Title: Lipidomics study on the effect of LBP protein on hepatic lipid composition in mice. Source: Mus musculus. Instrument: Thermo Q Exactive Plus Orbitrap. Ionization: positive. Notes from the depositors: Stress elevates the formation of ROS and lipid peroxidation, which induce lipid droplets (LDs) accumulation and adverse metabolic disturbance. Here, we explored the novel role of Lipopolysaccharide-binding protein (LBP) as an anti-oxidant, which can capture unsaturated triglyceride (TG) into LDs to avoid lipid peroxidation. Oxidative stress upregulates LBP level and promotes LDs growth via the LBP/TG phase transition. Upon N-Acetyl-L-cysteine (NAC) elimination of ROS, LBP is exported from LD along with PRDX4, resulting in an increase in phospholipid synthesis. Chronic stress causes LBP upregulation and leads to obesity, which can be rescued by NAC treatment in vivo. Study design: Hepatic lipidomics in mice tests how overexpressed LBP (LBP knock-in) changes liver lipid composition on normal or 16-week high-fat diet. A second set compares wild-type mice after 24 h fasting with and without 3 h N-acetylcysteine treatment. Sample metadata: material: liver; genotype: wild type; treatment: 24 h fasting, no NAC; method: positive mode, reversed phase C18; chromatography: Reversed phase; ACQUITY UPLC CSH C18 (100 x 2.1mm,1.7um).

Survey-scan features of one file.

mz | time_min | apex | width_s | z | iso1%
1272.1262 | 14.00 | 7.0e6 | 7 | 1 | 88
936.7626 | 14.00 | 5.7e6 | 7 | 1 | 71
813.6801 | 14.00 | 4.4e6 | 19 | - | -
663.5321 | 14.00 | 4.2e6 | 5 | 1 | 43
814.6897 | 14.00 | 4.0e6 | 16 | - | -
694.6339 | 14.00 | 3.9e6 | 7 | 1 | 49
791.6150 | 14.00 | 2.9e6 | 8 | 1 | 58
962.7796 | 14.00 | 2.8e6 | 8 | - | -
341.3043 | 14.00 | 2.6e6 | 7 | 1 | 20
699.5886 | 14.00 | 2.2e6 | 7 | 1 | 44
748.6443 | 14.00 | 2.0e6 | 7 | 1 | 59
872.7083 | 14.00 | 1.7e6 | 9 | 1 | 63
843.7304 | 14.01 | 7.8e6 | 7 | 1 | 58
853.7268 | 14.01 | 3.4e6 | 10 | 1 | 63
798.6363 | 14.01 | 1.2e6 | 9 | 1 | 74
557.4558 | 14.01 | 1.2e6 | 7 | - | -
369.3508 | 14.01 | 1.2e6 | 8 | 1 | 25
888.7627 | 14.04 | 9.8e6 | 16 | 1 | 61
893.7183 | 14.04 | 6.0e6 | 14 | 1 | 63
862.7453 | 14.04 | 1.7e6 | 21 | - | -
988.7385 | 14.04 | 1.2e6 | 5 | 1 | 91
867.7032 | 14.04 | 1.1e6 | 16 | 1 | 60
916.7918 | 14.06 | 6.8e6 | 20 | 1 | 57
942.8093 | 14.06 | 6.5e6 | 7 | 1 | 58
915.7810 | 14.06 | 6.0e6 | 27 | - | -
919.7323 | 14.06 | 5.0e6 | 24 | 1 | 59
673.5740 | 14.06 | 2.6e6 | 11 | - | -
860.7318 | 14.06 | 2.6e6 | 9 | 1 | 58
668.6188 | 14.06 | 2.5e6 | 9 | 1 | 45
832.7004 | 14.06 | 2.4e6 | 7 | 1 | 71
912.7069 | 14.06 | 1.9e6 | 13 | 1 | 66
972.8556 | 14.06 | 1.0e6 | 28 | - | -
862.6909 | 14.08 | 6.8e6 | 10 | 1 | 61
867.6459 | 14.08 | 1.8e6 | 8 | 1 | 60
858.7159 | 14.08 | 1.4e6 | 8 | 1 | 59
981.2779 | 14.11 | 1.1e7 | 5 | 1 | 89
980.2772 | 14.11 | 1.1e7 | 5 | - | -
1008.2925 | 14.11 | 3.6e6 | 5 | 1 | 83
1007.2887 | 14.11 | 3.1e6 | 5 | - | -
1022.3045 | 14.11 | 1.6e6 | 5 | 1 | 83
1021.3037 | 14.11 | 1.3e6 | 5 | - | -
810.6592 | 14.13 | 3.5e6 | 7 | 1 | 61
891.7023 | 14.13 | 2.9e6 | 15 | 1 | 61
761.6469 | 14.13 | 2.1e6 | 8 | - | -
971.8454 | 14.13 | 1.5e6 | 22 | - | -
672.6258 | 14.15 | 1.7e7 | 6 | 1 | 47
812.6750 | 14.15 | 5.9e6 | 19 | - | -
751.7639 | 14.15 | 5.6e6 | 6 | 1 | 57
738.6175 | 14.15 | 3.9e6 | 6 | 1 | 56
737.7483 | 14.15 | 3.8e6 | 6 | 1 | 59
938.7212 | 14.15 | 1.8e6 | 10 | 1 | 63
694.6813 | 14.15 | 1.6e6 | 6 | - | -
808.7006 | 14.15 | 1.5e6 | 7 | 1 | 64
723.7322 | 14.15 | 1.3e6 | 6 | - | -
819.6848 | 14.15 | 1.1e6 | 8 | 1 | 58
688.6012 | 14.15 | 1.1e6 | 6 | - | -
708.6971 | 14.15 | 9.8e5 | 4 | - | -
638.6440 | 14.17 | 9.6e6 | 5 | 1 | 45
720.6493 | 14.17 | 3.8e6 | 5 | 1 | 43
817.6307 | 14.17 | 1.4e6 | 19 | 1 | 52
660.6260 | 14.17 | 1.1e6 | 5 | - | -
828.6482 | 14.20 | 4.0e6 | 7 | 1 | 60
608.6336 | 14.20 | 3.2e6 | 7 | 1 | 43
970.8414 | 14.20 | 2.0e6 | 22 | - | -
834.7149 | 14.20 | 1.1e6 | 23 | 1 | 49
676.6602 | 14.22 | 3.7e6 | 7 | 1 | 53
698.6419 | 14.22 | 1.0e6 | 5 | 1 | 60
917.7181 | 14.24 | 1.5e7 | 7 | 1 | 62
996.8579 | 14.24 | 6.5e6 | 8 | 1 | 69
982.8444 | 14.24 | 4.8e6 | 7 | 1 | 70
939.7767 | 14.24 | 4.3e6 | 8 | - | -
933.6907 | 14.24 | 4.0e6 | 7 | 1 | 62
902.8153 | 14.24 | 2.6e6 | 7 | 1 | 52
900.8012 | 14.24 | 2.3e6 | 7 | - | -
953.7907 | 14.24 | 1.9e6 | 5 | - | -
968.8255 | 14.24 | 1.9e6 | 8 | 1 | 73
904.8303 | 14.24 | 1.7e6 | 16 | 1 | 55
658.6484 | 14.24 | 1.5e6 | 7 | - | -
694.6340 | 14.26 | 2.7e6 | 4 | 1 | 40
840.7032 | 14.26 | 2.5e6 | 24 | 1 | 46
830.6599 | 14.26 | 1.2e6 | 7 | - | -
682.6698 | 14.26 | 1.2e6 | 4 | - | -
910.7473 | 14.29 | 3.2e6 | 14 | 1 | 48
695.7020 | 14.31 | 3.8e6 | 6 | 1 | 50
301.2246 | 14.31 | 1.3e6 | 9 | - | -
614.6233 | 14.33 | 8.2e6 | 6 | 1 | 48
694.6811 | 14.33 | 7.0e6 | 8 | - | -
723.7327 | 14.33 | 6.5e6 | 8 | 1 | 44
264.2680 | 14.33 | 5.1e6 | 6 | 1 | 19
688.6000 | 14.33 | 4.8e6 | 8 | 1 | 51
708.6972 | 14.33 | 3.5e6 | 9 | 1 | 51
602.6210 | 14.33 | 1.1e6 | 6 | - | -
929.7585 | 14.33 | 1.1e6 | 14 | - | -
886.7480 | 14.35 | 7.0e6 | 12 | 1 | 63
1014.7531 | 14.35 | 2.3e6 | 6 | 1 | 96
710.6295 | 14.35 | 1.6e6 | 6 | 1 | 53
870.7228 | 14.35 | 1.4e6 | 8 | - | -
663.5748 | 14.35 | 9.8e5 | 86 | - | -
888.7055 | 14.37 | 1.0e7 | 7 | 1 | 62
908.7311 | 14.37 | 2.4e6 | 13 | 1 | 54
